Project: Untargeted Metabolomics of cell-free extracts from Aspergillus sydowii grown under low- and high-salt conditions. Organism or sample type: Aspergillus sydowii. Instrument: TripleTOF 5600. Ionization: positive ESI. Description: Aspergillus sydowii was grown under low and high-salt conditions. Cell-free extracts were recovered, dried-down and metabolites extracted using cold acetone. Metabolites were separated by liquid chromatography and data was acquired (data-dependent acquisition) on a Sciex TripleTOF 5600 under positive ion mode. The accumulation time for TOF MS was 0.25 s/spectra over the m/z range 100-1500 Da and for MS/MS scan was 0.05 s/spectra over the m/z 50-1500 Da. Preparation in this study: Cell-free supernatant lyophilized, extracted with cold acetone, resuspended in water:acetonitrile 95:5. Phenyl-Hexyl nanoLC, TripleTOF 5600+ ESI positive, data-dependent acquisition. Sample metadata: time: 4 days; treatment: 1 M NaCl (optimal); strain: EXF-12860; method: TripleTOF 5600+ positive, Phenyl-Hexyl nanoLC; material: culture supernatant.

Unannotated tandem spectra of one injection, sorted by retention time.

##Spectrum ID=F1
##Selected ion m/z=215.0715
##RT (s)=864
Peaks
m=215.0727 h=100
m=127.1146 h=29
m=121.0331 h=10
m=157.0372 h=9
m=197.1291 h=9
m=197.0317 h=4
m=129.0047 h=4
m=109.0994 h=4
m=179.1068 h=4
m=159.0305 h=4
m=173.0160 h=2
m=169.0619 h=2
m=155.1204 h=2
m=175.0471 h=2
m=169.0363 h=2
m=197.1056 h=2
m=169.1271 h=1
m=161.0983 h=1
m=89.0607 h=1
m=154.9967 h=1
m=137.9581 h=1
m=187.0849 h=1

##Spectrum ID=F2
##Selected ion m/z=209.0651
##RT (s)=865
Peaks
m=209.0640 h=100
m=191.1130 h=13
m=139.0381 h=12
m=163.0359 h=12
m=167.0660 h=8
m=192.0613 h=7
m=191.1233 h=7
m=135.1171 h=6
m=153.1269 h=6
m=163.1146 h=6
m=121.0294 h=5
m=191.1014 h=5
m=163.0757 h=4
m=173.0915 h=4
m=191.0385 h=4
m=123.0014 h=4
m=145.0983 h=4
m=153.0848 h=3
m=149.1042 h=3
m=181.1188 h=2
m=191.0736 h=2
m=191.1438 h=2

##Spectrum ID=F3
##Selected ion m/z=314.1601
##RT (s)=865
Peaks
m=314.1606 h=100
m=164.1058 h=85
m=202.1139 h=27
m=143.0958 h=23
m=286.2045 h=20
m=145.0435 h=17
m=182.1158 h=17
m=296.1518 h=10
m=123.1181 h=10
m=284.1880 h=9
m=213.1116 h=9
m=137.0930 h=8
m=216.1306 h=8
m=273.0782 h=8
m=268.1025 h=8
m=204.1376 h=7
m=190.1269 h=7
m=245.1436 h=7
m=222.0400 h=5
m=196.1136 h=5
m=157.0909 h=4
m=149.0224 h=4

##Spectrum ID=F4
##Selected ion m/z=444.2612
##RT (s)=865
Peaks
m=444.2582 h=100
m=230.1396 h=31
m=216.1234 h=23
m=123.1151 h=4
m=426.2520 h=3
m=173.0773 h=3
m=159.0637 h=2
m=202.1047 h=2

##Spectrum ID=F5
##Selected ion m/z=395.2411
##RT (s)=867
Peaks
m=202.1080 h=100
m=395.2429 h=95
m=123.1165 h=65
m=216.1249 h=54
m=285.1853 h=39
m=250.1502 h=35
m=324.2113 h=34
m=143.0941 h=27
m=201.1182 h=26
m=377.1858 h=20
m=377.2543 h=20
m=357.2112 h=19
m=245.1430 h=19
m=369.2570 h=18
m=298.1706 h=15
m=159.0593 h=15
m=145.0486 h=15
m=299.6946 h=15
m=299.2002 h=14
m=203.1213 h=14
m=327.2209 h=13
m=299.1761 h=12

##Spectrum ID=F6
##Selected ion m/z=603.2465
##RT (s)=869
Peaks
m=470.1744 h=100
m=240.1091 h=78
m=430.1790 h=57
m=444.1956 h=54
m=528.2191 h=47
m=413.1530 h=37
m=567.3697 h=24
m=216.1084 h=15
m=373.1815 h=14
m=213.0653 h=13
m=395.1841 h=11
m=214.1281 h=11
m=387.1734 h=11
m=258.1255 h=11
m=487.1740 h=11
m=165.0958 h=10
m=427.1779 h=10
m=149.0950 h=10
m=280.1413 h=9
m=281.1277 h=9
m=395.1417 h=9
m=212.1155 h=8

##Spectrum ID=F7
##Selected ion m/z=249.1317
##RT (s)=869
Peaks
m=249.1300 h=100
m=207.0814 h=65
m=231.1259 h=32
m=157.1004 h=21
m=75.0289 h=13
m=129.0694 h=9
m=231.1091 h=8
m=161.0968 h=6
m=157.0357 h=6
m=185.0426 h=5
m=97.1063 h=4
m=137.0569 h=3
m=207.0613 h=3
m=203.0641 h=2

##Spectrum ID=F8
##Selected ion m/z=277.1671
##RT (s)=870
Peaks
m=259.1521 h=100
m=215.1291 h=75
m=231.0852 h=4
m=171.0983 h=3

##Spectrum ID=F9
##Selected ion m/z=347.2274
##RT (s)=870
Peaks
m=202.1075 h=100
m=190.1245 h=90
m=261.8328 h=61
m=143.0945 h=60
m=317.1044 h=50
m=275.8537 h=48
m=137.0594 h=47
m=123.1192 h=43
m=250.1561 h=42
m=203.1143 h=37
m=259.1840 h=36
m=301.1887 h=35
m=258.1746 h=32
m=189.1327 h=32
m=329.1774 h=31
m=299.0909 h=29
m=145.0464 h=28
m=216.1292 h=27
m=329.1489 h=26
m=227.1370 h=26
m=245.1525 h=25
m=243.1541 h=23

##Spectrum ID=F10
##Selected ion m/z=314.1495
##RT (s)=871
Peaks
m=146.0574 h=100
m=296.1766 h=53
m=296.1248 h=51
m=164.1180 h=45
m=202.1128 h=39
m=269.1296 h=35
m=286.1603 h=32
m=268.1596 h=25
m=81.0714 h=23
m=286.1804 h=20
m=286.2066 h=20
m=272.8705 h=20
m=211.1470 h=17
m=293.9559 h=16
m=254.8620 h=15
m=245.1496 h=15
m=150.0203 h=14
m=226.0348 h=14
m=268.1796 h=12
m=143.0965 h=11
m=243.1490 h=11
m=242.1315 h=11

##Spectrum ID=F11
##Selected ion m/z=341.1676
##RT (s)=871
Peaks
m=341.1705 h=100
m=182.0808 h=15
m=295.1672 h=14
m=166.0869 h=5
m=123.1168 h=3
m=284.1921 h=2
m=323.0205 h=2
m=297.1496 h=2
m=202.1088 h=2
m=251.1439 h=2
m=305.1735 h=2
m=143.0913 h=2
m=323.1767 h=2
m=313.1837 h=2
m=227.1053 h=2
m=192.0629 h=2
m=267.1744 h=2
m=319.2119 h=1
m=138.0531 h=1
m=297.1296 h=1
m=164.0704 h=1
m=145.0547 h=1

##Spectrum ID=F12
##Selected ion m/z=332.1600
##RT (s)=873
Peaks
m=332.1577 h=100
m=170.1050 h=55
m=314.1505 h=40
m=146.0598 h=15
m=202.1059 h=14
m=211.1094 h=14
m=272.1872 h=10
m=123.1166 h=9
m=304.1695 h=7
m=286.1594 h=6
m=162.0563 h=6
m=181.0486 h=6
m=245.1512 h=4
m=195.1122 h=4
m=143.0941 h=4
m=284.1854 h=4
m=241.1355 h=4
m=132.0459 h=3
m=298.1528 h=3
m=169.0986 h=3
m=145.0521 h=3
m=171.1136 h=3
